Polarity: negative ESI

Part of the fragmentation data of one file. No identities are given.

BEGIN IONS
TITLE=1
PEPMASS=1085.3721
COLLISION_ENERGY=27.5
151.0039 72
178.9989 35
243.0297 49
255.0301 154
271.0251 322
300.0278 613
301.0354 231
609.1465 999
610.1482 25
END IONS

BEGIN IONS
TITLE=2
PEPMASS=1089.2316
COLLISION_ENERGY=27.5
135.0454 56
345.0408 170
452.0544 78
453.0623 85
454.0696 92
469.0934 323
479.0418 89
487.1043 166
495.0731 151
513.0834 228
667.1458 128
693.1255 999
711.1371 60
891.1787 84
END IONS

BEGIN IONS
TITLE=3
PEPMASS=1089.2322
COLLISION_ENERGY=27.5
109.0296 264
133.0297 192
135.0454 147
161.0246 629
185.0247 244
249.0560 164
277.0507 178
279.0305 207
293.0460 228
295.0612 217
321.0406 883
339.0514 259
359.0775 216
891.1785 999
END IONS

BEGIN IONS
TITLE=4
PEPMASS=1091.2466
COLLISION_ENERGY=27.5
109.0297 164
161.0246 237
185.0246 189
249.0557 106
265.0508 88
277.0508 133
279.0301 189
293.0459 164
295.0612 166
321.0405 999
339.0512 358
341.0665 86
501.0833 268
519.0938 103
END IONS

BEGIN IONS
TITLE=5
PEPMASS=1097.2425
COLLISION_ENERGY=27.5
112.9882 95
134.0375 223
160.0167 73
162.0324 99
175.0402 99
193.0507 90
205.0505 63
233.0456 299
255.0300 110
271.0250 230
300.0277 496
301.0355 207
307.0462 570
595.1309 999
END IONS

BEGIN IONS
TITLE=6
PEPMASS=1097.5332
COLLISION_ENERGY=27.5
133.0294 68
135.0452 84
161.0244 59
172.0531 59
277.2175 85
283.1340 162
301.1451 105
315.1591 180
327.1593 125
885.4620 49
899.4777 56
903.4766 985
917.4913 201
935.5016 999
END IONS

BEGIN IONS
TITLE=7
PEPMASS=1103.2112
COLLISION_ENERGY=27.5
109.0296 511
135.0455 293
185.0246 396
279.0300 193
295.0615 485
321.0406 999
339.0512 493
341.0667 211
403.0673 606
421.0782 224
519.0936 565
565.0997 245
583.1097 200
725.1155 267
END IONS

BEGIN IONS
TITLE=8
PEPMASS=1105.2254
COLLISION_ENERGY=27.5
109.0296 548
185.0244 418
186.0322 90
249.0558 133
267.0664 94
277.0508 202
279.0302 179
280.0379 103
293.0459 193
295.0613 456
321.0406 546
339.0511 906
503.0989 999
519.0939 190
END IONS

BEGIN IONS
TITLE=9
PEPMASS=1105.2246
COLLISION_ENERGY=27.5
109.0296 433
135.0454 91
185.0245 370
186.0324 65
249.0557 96
265.0511 88
277.0509 144
279.0302 172
293.0459 138
295.0614 470
321.0406 999
339.0510 248
493.1143 155
519.0938 892
END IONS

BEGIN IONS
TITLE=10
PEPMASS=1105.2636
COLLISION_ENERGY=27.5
108.0219 106
123.0454 106
135.0455 306
185.0244 252
264.0429 64
292.0385 105
293.0459 108
294.0540 85
309.0771 122
320.0327 121
335.0564 362
353.0670 261
533.1096 999
551.1198 76
END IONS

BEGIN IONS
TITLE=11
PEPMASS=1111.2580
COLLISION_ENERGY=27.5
112.9882 137
134.0375 368
160.0168 123
162.0324 149
175.0402 150
193.0507 154
205.0505 107
233.0456 464
255.0300 150
271.0250 345
300.0277 660
301.0351 255
307.0462 872
609.1462 999
END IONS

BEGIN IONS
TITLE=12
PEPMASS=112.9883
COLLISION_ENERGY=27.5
55.0189 20
57.0346 46
68.9958 999
84.0218 21
85.0296 151
112.9862 31
END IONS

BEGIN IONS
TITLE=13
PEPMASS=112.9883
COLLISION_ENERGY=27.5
55.0189 20
57.0346 46
68.9958 999
84.0218 21
85.0296 151
112.9862 31
END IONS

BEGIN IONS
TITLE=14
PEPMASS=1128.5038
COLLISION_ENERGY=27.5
133.0301 29
134.0376 24
172.0530 24
178.0273 34
202.0636 22
277.2179 42
283.1341 93
301.1461 33
315.1599 62
327.1609 43
885.4622 22
903.4759 999
904.4803 31
1065.5056 44
END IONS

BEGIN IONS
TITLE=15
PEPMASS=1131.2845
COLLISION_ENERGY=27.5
135.0454 84
151.0039 81
161.0246 178
178.9989 45
179.0352 58
197.0456 62
243.0300 75
255.0301 220
271.0251 460
300.0277 808
301.0354 301
359.0788 69
521.1306 75
609.1464 999
END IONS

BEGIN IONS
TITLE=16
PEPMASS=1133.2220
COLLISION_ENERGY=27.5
109.0296 735
135.0454 514
159.0455 121
179.0351 328
185.0245 508
277.0508 172
279.0301 125
295.0614 849
321.0404 320
339.0511 999
493.1158 133
503.0991 357
519.0937 196
551.1196 127
END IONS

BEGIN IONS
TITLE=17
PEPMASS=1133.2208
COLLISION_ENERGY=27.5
109.0296 669
135.0454 638
159.0452 134
179.0351 436
185.0245 553
186.0323 75
295.0613 999
313.0722 71
321.0406 158
339.0508 85
493.1146 270
519.0940 213
551.1199 175
595.1095 90
END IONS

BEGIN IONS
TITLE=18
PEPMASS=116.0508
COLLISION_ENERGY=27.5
71.0503 11
73.0295 162
74.0249 9
89.0148 22
99.0089 11
99.9260 420
116.0508 999
END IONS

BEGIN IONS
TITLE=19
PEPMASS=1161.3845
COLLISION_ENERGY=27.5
105.0347 53
122.0614 50
133.0298 149
134.0614 116
177.0194 72
264.0905 53
279.1143 122
490.1985 71
650.2369 50
651.2426 69
682.2623 100
773.3050 828
805.3312 999
1129.3597 104
END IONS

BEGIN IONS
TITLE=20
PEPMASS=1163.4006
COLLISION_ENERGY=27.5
134.0613 134
161.0247 62
213.1038 58
239.1189 48
285.1250 72
319.1094 47
400.1671 75
412.1673 53
722.2570 142
740.2676 86
771.2896 584
803.3158 999
888.2843 205
920.3109 165
END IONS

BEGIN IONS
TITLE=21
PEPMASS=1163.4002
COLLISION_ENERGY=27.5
134.0614 104
135.0455 75
277.0982 47
319.1092 67
662.2360 44
680.2466 78
690.2305 103
708.2416 173
722.2571 129
740.2668 42
771.2890 115
803.3148 82
888.2841 999
920.3106 199
END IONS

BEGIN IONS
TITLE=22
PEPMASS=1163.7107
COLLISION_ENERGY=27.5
101.0245 22
277.2175 76
397.1352 235
415.1458 67
487.3431 999
675.3599 58
END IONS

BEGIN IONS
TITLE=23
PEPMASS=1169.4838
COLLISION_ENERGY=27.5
109.0297 221
135.0455 52
185.0246 195
249.0559 87
251.0351 54
265.0509 80
277.0507 128
279.0303 177
280.0378 58
293.0460 124
295.0616 212
321.0406 843
339.0512 208
519.0940 999
END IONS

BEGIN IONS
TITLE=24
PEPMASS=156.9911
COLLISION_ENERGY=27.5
59.0139 999
69.2185 23
END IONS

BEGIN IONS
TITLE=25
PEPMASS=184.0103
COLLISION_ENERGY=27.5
59.0137 84
140.0206 528
141.9995 52
184.0103 999
END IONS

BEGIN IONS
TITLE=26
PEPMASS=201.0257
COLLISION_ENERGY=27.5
59.0139 999
157.0358 61
159.0154 22
201.0257 111
END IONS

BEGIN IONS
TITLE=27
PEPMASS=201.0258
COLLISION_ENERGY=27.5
59.0139 999
157.0358 61
201.0257 93
END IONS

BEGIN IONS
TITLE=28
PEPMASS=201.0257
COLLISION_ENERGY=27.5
59.0139 999
157.0358 55
201.0255 90
END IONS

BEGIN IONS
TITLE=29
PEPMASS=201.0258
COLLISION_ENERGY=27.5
59.0138 999
157.0358 54
159.0151 20
201.0255 94
END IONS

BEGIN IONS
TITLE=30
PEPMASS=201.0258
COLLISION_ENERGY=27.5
59.0138 999
157.0359 64
159.0152 20
201.0258 105
END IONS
